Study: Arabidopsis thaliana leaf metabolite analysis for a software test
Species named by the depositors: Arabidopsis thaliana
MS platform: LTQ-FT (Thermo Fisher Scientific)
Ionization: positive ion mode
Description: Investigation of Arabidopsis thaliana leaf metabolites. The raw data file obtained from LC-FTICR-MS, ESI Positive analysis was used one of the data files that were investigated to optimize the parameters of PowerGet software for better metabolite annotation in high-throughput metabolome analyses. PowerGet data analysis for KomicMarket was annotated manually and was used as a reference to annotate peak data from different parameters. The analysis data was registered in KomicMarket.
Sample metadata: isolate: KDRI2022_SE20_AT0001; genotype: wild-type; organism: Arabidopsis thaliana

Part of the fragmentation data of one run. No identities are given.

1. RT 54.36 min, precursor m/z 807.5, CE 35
peak_mz    intensity
---------------------
333.2      24
349.4      26
495.4      68
497.3      100
551.3      52
599.4      26
651.5      25
653.2      25
677.5      74
695.4      97
761.6      27
771.4      32
775.5      25
790.2      52

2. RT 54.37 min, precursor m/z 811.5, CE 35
peak_mz    intensity
---------------------
519.3      100
533.2      77

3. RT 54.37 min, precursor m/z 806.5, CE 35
peak_mz    intensity
---------------------
495.3      100
496.3      27
497.4      18
523.4      35
533.2      29
551.3      43
552.4      24
553.3      18
567.7      19
693.6      13
717.5      19
718.4      30
787.6      30
788.5      21

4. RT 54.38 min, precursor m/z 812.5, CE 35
peak_mz    intensity
---------------------
519.3      100
520.2      30
533.2      71
534.3      23

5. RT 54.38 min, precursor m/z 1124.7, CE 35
peak_mz    intensity
---------------------
995.5      6
1065.6     39
1066.6     100
1105.7     11
1106.6     24

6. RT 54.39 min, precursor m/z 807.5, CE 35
peak_mz    intensity
---------------------
333.3      12
355.3      9
489.2      9
495.3      25
496.5      17
497.2      23
551.3      32
607.8      8
631.3      11
695.5      100
703.3      8
737.5      9
771.2      9
789.6      9

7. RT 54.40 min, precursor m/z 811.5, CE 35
peak_mz    intensity
---------------------
519.3      100
533.3      82
736.7      4

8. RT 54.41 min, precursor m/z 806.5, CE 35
peak_mz    intensity
---------------------
495.3      100
496.4      54
497.3      29
523.4      47
525.4      21
527.1      19
533.5      37
551.3      62
707.5      20
717.5      60
718.6      29
770.4      23
787.8      61
788.6      32

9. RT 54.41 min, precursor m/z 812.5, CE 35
peak_mz    intensity
---------------------
519.3      100
520.2      28
533.2      76
534.2      24

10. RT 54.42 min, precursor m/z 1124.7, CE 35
peak_mz    intensity
---------------------
995.6      8
1065.8     57
1066.6     100
1096.6     5
1105.7     9
1106.6     30

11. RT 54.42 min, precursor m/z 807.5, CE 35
peak_mz    intensity
---------------------
333.4      30
355.3      13
413.1      13
495.2      62
496.4      33
497.4      100
524.4      26
548.1      16
551.3      39
677.2      26
690.8      14
695.5      77
736.2      14
789.2      23

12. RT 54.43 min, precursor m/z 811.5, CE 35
peak_mz    intensity
---------------------
519.2      100
533.2      91
736.9      7

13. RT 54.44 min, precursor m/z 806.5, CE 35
peak_mz    intensity
---------------------
333.4      30
495.4      100
496.5      19
497.3      22
523.4      20
533.4      27
549.2      21
551.2      62
552.3      19
553.3      27
690.4      19
718.2      44
787.7      31
788.4      58

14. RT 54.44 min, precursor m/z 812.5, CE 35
peak_mz    intensity
---------------------
519.3      100
520.3      36
533.3      94
534.3      28

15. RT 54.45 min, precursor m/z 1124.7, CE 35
peak_mz    intensity
---------------------
994.5      4
995.6      8
1038.6     5
1065.7     54
1066.6     100
1105.9     14
1106.7     24

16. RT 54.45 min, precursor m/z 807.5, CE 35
peak_mz    intensity
---------------------
333.3      23
449.9      11
459.1      11
495.2      37
497.3      100
551.3      63
553.2      19
645.7      13
659.4      12
677.3      10
695.4      79
749.6      10
789.5      10
790.3      11

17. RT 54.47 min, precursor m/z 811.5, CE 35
peak_mz    intensity
---------------------
519.3      100
533.3      100
680.2      5
737.0      10

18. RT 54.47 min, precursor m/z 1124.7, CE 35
peak_mz    intensity
---------------------
995.5      7
1065.5     31
1066.6     100
1105.6     7
1106.6     24

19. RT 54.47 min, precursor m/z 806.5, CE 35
peak_mz    intensity
---------------------
333.4      41
493.1      17
495.4      93
496.3      52
497.2      65
524.4      33
551.3      100
552.2      37
553.3      27
687.7      20
718.5      37
736.3      18
787.9      36
788.6      53

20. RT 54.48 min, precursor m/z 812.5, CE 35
peak_mz    intensity
---------------------
519.2      100
520.2      28
533.2      91
534.2      26

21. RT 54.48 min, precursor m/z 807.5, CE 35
peak_mz    intensity
---------------------
310.3      14
333.1      37
334.9      14
438.9      9
495.3      51
496.4      20
497.3      91
551.3      73
553.2      31
645.4      10
695.3      100
707.4      11
719.5      11
789.4      20

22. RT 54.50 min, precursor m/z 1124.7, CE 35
peak_mz    intensity
---------------------
995.5      7
1065.6     28
1066.6     100
1105.8     9
1106.6     23

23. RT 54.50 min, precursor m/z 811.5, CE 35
peak_mz    intensity
---------------------
519.2      99
533.2      100
680.1      10
736.6      17
737.3      5

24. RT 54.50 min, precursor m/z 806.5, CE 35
peak_mz    intensity
---------------------
333.2      15
495.3      100
496.4      55
497.3      23
522.7      10
542.7      10
550.5      12
551.4      50
552.3      29
577.4      10
690.5      15
716.9      11
770.2      10
788.2      35

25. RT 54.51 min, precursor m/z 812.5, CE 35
peak_mz    intensity
---------------------
519.3      96
520.3      38
533.3      100
534.3      35

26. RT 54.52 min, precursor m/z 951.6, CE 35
peak_mz    intensity
---------------------
497.3      10
533.3      6
659.4      100
695.3      38
789.4      17

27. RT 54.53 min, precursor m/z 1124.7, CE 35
peak_mz    intensity
---------------------
994.6      4
995.6      6
1065.6     57
1066.6     100
1105.6     11
1106.6     26

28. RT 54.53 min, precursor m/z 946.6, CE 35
peak_mz    intensity
---------------------
664.9      25
666.4      27
667.4      41
668.3      28
689.5      23
741.3      32
861.2      32
871.5      85
872.5      100
885.5      31
899.5      27
910.5      27
927.6      25
928.5      41

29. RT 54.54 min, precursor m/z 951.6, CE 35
peak_mz    intensity
---------------------
497.3      10
533.3      4
659.3      100
660.4      4
695.3      39
789.5      17

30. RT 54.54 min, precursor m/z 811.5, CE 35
peak_mz    intensity
---------------------
519.2      100
533.2      93
666.1      4
680.1      14
736.4      13
737.1      25
788.1      6

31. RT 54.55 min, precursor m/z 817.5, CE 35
peak_mz    intensity
---------------------
347.3      17
493.2      100
565.3      50

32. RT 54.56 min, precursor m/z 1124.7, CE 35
peak_mz    intensity
---------------------
994.6      5
995.6      8
1065.6     58
1066.6     100
1105.6     12
1106.6     25

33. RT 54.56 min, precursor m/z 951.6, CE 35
peak_mz    intensity
---------------------
497.3      10
533.3      5
659.3      100
695.3      38
789.4      15

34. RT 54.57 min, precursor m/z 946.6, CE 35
peak_mz    intensity
---------------------
546.2      27
647.4      17
652.6      26
665.5      24
667.3      27
668.1      20
689.5      44
801.6      18
821.5      32
838.5      24
871.4      43
872.5      100
927.6      36
928.7      47

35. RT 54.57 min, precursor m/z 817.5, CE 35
peak_mz    intensity
---------------------
347.2      20
493.3      100
565.3      55

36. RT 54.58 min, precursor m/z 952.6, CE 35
peak_mz    intensity
---------------------
497.2      9
498.4      5
534.3      4
659.3      100
660.3      81
695.3      41
696.3      35
789.4      10
790.4      18

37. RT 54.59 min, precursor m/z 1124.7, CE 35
peak_mz    intensity
---------------------
995.6      7
1038.6     5
1065.7     26
1066.6     100
1106.6     28

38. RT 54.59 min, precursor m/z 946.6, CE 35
peak_mz    intensity
---------------------
546.3      22
593.6      36
607.3      23
608.0      20
622.5      20
647.0      47
653.7      33
665.1      45
787.2      29
857.8      63
871.5      60
872.5      100
897.5      22
928.7      35

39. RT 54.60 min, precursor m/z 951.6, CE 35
peak_mz    intensity
---------------------
497.4      9
533.2      5
659.3      100
660.4      5
695.3      40
789.5      18

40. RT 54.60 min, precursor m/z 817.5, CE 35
peak_mz    intensity
---------------------
347.2      18
493.2      100
565.2      53
733.4      5

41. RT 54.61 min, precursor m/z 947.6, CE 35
peak_mz    intensity
---------------------
331.3      46
518.2      41
567.4      61
592.1      40
651.2      64
665.5      58
669.4      100
722.3      56
743.4      38
872.9      42
888.6      38
903.9      40
929.4      58
930.7      53

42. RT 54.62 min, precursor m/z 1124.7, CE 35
peak_mz    intensity
---------------------
995.7      7
1065.6     24
1066.6     100
1105.8     6
1106.7     25

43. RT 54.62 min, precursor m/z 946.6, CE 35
peak_mz    intensity
---------------------
653.3      15
665.4      20
666.5      16
667.4      20
689.9      29
742.3      22
815.4      16
857.8      26
871.8      24
872.6      100
900.6      20
910.1      22
928.0      25
928.9      38

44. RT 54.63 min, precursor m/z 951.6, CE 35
peak_mz    intensity
---------------------
497.4      10
533.3      5
659.3      100
660.3      5
695.3      38
789.5      16

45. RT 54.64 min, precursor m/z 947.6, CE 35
peak_mz    intensity
---------------------
592.4      48
621.4      43
655.1      51
665.6      44
668.8      58
722.5      65
739.4      44
749.5      47
831.6      49
873.5      99
883.5      51
903.3      47
928.9      49
929.9      100

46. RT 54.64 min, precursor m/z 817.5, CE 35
peak_mz    intensity
---------------------
347.2      18
493.3      100
565.2      64
733.4      5

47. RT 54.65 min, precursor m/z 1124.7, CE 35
peak_mz    intensity
---------------------
995.6      7
1065.6     36
1066.6     100
1105.6     8
1106.6     26

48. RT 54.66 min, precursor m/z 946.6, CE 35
peak_mz    intensity
---------------------
595.1      18
621.2      24
653.4      22
665.4      27
666.6      36
667.4      37
689.5      54
857.7      33
871.6      52
872.4      100
886.5      18
888.1      19
927.6      59
928.7      29

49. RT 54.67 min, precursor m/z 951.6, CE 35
peak_mz    intensity
---------------------
497.2      10
533.3      5
659.3      100
660.3      5
695.3      42
789.4      17

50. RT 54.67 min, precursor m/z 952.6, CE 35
peak_mz    intensity
---------------------
405.1      5
497.3      10
498.4      9
533.1      6
534.3      5
659.4      97
660.3      100
695.3      39
696.3      46
789.5      9
790.5      23

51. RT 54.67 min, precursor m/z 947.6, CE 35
peak_mz    intensity
---------------------
452.0      29
501.5      27
592.5      72
652.3      52
653.4      49
667.1      24
669.5      33
719.7      32
722.5      100
803.3      24
873.5      90
915.4      39
929.1      68
929.8      25

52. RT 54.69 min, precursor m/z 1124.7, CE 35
peak_mz    intensity
---------------------
995.6      7
1038.6     4
1065.7     54
1066.6     100
1105.7     10
1106.7     28

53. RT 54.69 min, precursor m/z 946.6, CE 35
peak_mz    intensity
---------------------
635.6      20
665.3      44
667.2      16
689.5      25
690.3      18
742.5      18
816.4      27
857.6      39
871.3      100
872.5      71
886.0      17
914.7      15
927.7      55
928.7      17

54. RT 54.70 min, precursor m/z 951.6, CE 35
peak_mz    intensity
---------------------
497.3      9
533.2      6
659.3      100
695.2      47
789.4      13

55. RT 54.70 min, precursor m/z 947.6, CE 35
peak_mz    intensity
---------------------
592.5      100
653.6      42
667.4      23
669.2      31
695.5      27
719.7      32
722.3      48
739.4      54
749.4      74
813.6      26
873.4      94
911.8      28
929.6      44
930.4      38

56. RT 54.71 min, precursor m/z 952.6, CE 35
peak_mz    intensity
---------------------
405.1      4
497.3      11
498.3      5
533.3      6
659.3      100
660.3      76
695.3      48
696.3      47
789.5      12
790.5      19

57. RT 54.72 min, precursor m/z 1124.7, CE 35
peak_mz    intensity
---------------------
995.6      8
1065.7     38
1066.6     100
1105.8     9
1106.6     27

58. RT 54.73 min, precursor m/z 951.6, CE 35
peak_mz    intensity
---------------------
497.4      9
533.2      7
659.3      100
695.3      56
789.5      19

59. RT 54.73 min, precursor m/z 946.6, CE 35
peak_mz    intensity
---------------------
635.4      28
653.0      34
665.4      30
667.3      36
689.5      24
742.4      25
815.7      29
857.7      55
858.6      35
871.5      76
872.4      100
900.6      27
927.3      28
928.3      39

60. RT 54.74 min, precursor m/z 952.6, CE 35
peak_mz    intensity
---------------------
497.3      12
498.3      6
533.3      10
534.3      5
659.3      100
660.3      64
695.3      68
696.3      44
789.5      14
790.5      16

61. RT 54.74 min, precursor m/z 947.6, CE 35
peak_mz    intensity
---------------------
486.1      42
592.1      62
621.3      34
628.5      48
636.5      44
637.6      37
667.5      77
722.4      85
739.5      53
829.9      44
873.4      100
903.7      36
928.7      55
929.5      81

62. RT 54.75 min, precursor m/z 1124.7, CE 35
peak_mz    intensity
---------------------
995.7      6
1065.6     36
1066.6     100
1105.7     9
1106.7     23

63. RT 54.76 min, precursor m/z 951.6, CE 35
peak_mz    intensity
---------------------
497.3      9
533.2      12
659.3      100
660.3      4
695.2      97
789.5      20

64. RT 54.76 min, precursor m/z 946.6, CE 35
peak_mz    intensity
---------------------
595.3      31
603.4      19
621.5      18
650.4      21
665.6      38
667.2      74
744.2      34
857.6      30
859.1      18
871.4      66
872.4      100
910.2      22
927.7      56
928.8      51

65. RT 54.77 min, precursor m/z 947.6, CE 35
peak_mz    intensity
---------------------
486.6      42
652.3      33
665.2      33
667.5      30
669.4      85
739.5      69
743.4      31
749.2      37
793.4      45
801.2      33
860.3      28
873.6      100
915.7      48
929.5      74

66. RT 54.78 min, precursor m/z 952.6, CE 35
peak_mz    intensity
---------------------
497.3      8
533.3      12
534.3      5
659.4      88
660.3      39
695.3      100
696.3      49
789.5      17
790.5      13

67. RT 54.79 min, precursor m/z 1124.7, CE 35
peak_mz    intensity
---------------------
995.6      7
1065.7     36
1066.6     100
1105.6     7
1106.6     24

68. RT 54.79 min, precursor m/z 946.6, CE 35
peak_mz    intensity
---------------------
535.4      18
607.4      27
637.4      43
651.6      34
667.1      20
689.5      47
782.8      20
816.5      18
857.6      34
872.5      100
900.3      20
910.4      17
927.7      50
928.5      37

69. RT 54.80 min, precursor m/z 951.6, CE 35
peak_mz    intensity
---------------------
497.3      8
533.2      11
659.3      65
695.3      100
789.4      20

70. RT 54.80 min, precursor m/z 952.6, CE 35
peak_mz    intensity
---------------------
497.3      6
533.3      11
534.3      4
659.4      68
660.4      33
695.3      100
696.3      57
789.5      15
790.5      12

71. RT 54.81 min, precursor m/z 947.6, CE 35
peak_mz    intensity
---------------------
348.3      30
561.4      23
592.3      53
621.4      21
635.9      21
653.6      26
665.5      58
667.5      25
722.5      97
739.4      49
743.5      22
873.5      100
889.6      27
929.4      84

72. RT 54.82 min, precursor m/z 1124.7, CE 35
peak_mz    intensity
---------------------
994.6      5
995.6      7
1038.6     5
1065.6     77
1066.6     100
1105.6     16
1106.6     25

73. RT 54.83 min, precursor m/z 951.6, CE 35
peak_mz    intensity
---------------------
497.3      6
533.3      12
659.3      54
695.2      100
789.4      13

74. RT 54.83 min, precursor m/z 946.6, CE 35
peak_mz    intensity
---------------------
564.2      23
595.6      20
665.4      26
667.6      23
668.3      24
690.5      26
857.5      36
858.4      32
872.2      100
885.5      29
887.6      19
900.4      36
927.7      27
928.6      39

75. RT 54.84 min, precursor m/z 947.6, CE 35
peak_mz    intensity
---------------------
567.1      49
592.4      54
609.3      42
667.7      53
669.4      41
695.3      61
703.7      40
722.4      92
739.7      40
858.4      41
873.6      100
919.1      34
929.2      48
933.1      69

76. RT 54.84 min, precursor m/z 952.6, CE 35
peak_mz    intensity
---------------------
497.3      7
533.2      12
534.3      5
659.3      51
660.4      26
695.3      100
696.3      56
789.5      13
790.5      11

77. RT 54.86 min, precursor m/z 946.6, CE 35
peak_mz    intensity
---------------------
635.2      20
649.7      16
661.4      16
665.6      28
667.3      15
668.2      20
689.6      24
743.8      15
857.5      43
871.5      60
872.5      100
910.9      18
927.5      40
928.4      34

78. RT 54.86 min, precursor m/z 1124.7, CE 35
peak_mz    intensity
---------------------
995.6      6
1038.6     4
1065.7     19
1066.6     100
1096.7     4
1105.9     5
1106.6     25

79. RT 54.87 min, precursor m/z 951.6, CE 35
peak_mz    intensity
---------------------
497.3      6
533.3      11
659.3      45
695.2      100
789.4      14

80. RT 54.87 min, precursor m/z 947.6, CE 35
peak_mz    intensity
---------------------
616.4      60
651.2      56
653.5      56
669.4      67
691.6      67
722.3      100
739.6      50
873.6      84
875.5      82
888.6      60
897.8      62
901.4      67
929.7      81
930.6      66

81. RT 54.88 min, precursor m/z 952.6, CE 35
peak_mz    intensity
---------------------
497.2      4
533.2      9
534.2      9
659.3      30
660.3      44
695.3      66
696.3      100
789.7      5
790.5      22

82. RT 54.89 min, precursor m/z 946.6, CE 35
peak_mz    intensity
---------------------
616.7      20
652.4      21
653.4      18
667.1      20
668.4      37
680.6      16
741.4      22
743.6      22
857.7      21
858.5      37
871.4      75
872.4      100
917.6      18
928.6      21

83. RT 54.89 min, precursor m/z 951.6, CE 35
peak_mz    intensity
---------------------
497.3      6
533.3      10
659.4      47
695.3      100
789.5      13

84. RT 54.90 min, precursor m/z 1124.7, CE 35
peak_mz    intensity
---------------------
994.6      4
995.6      7
1065.6     51
1066.6     100
1105.6     12
1106.5     26

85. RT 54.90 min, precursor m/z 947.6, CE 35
peak_mz    intensity
---------------------
592.4      54
621.2      29
635.3      42
667.4      64
669.4      96
722.6      100
739.5      34
749.3      54
857.6      32
858.8      41
873.6      70
903.7      33
929.6      44
930.8      33

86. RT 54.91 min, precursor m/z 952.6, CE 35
peak_mz    intensity
---------------------
497.4      5
533.2      8
534.2      9
659.3      35
660.3      43
695.2      67
696.3      100
789.5      7
790.4      19

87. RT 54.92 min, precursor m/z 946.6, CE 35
peak_mz    intensity
---------------------
637.6      40
649.6      25
665.9      78
667.6      29
689.5      59
742.4      24
754.7      25
858.5      26
871.5      90
872.5      100
874.4      28
886.1      26
927.7      56
928.5      69

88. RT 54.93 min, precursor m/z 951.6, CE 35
peak_mz    intensity
---------------------
497.4      5
533.2      10
659.3      45
695.3      100
696.3      5
789.5      13

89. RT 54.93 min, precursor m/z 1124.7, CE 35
peak_mz    intensity
---------------------
995.6      7
1065.6     36
1066.6     100
1105.7     9
1106.6     27

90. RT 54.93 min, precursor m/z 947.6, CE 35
peak_mz    intensity
---------------------
592.5      85
653.2      86
655.3      65
667.4      60
669.5      42
690.5      100
735.6      63
749.7      67
858.6      77
863.4      45
873.2      98
902.0      42
929.5      73
933.9      49

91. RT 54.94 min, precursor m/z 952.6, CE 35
peak_mz    intensity
---------------------
497.3      5
533.3      11
534.3      6
659.4      47
660.4      23
695.3      100
696.3      57
789.4      12
790.4      12
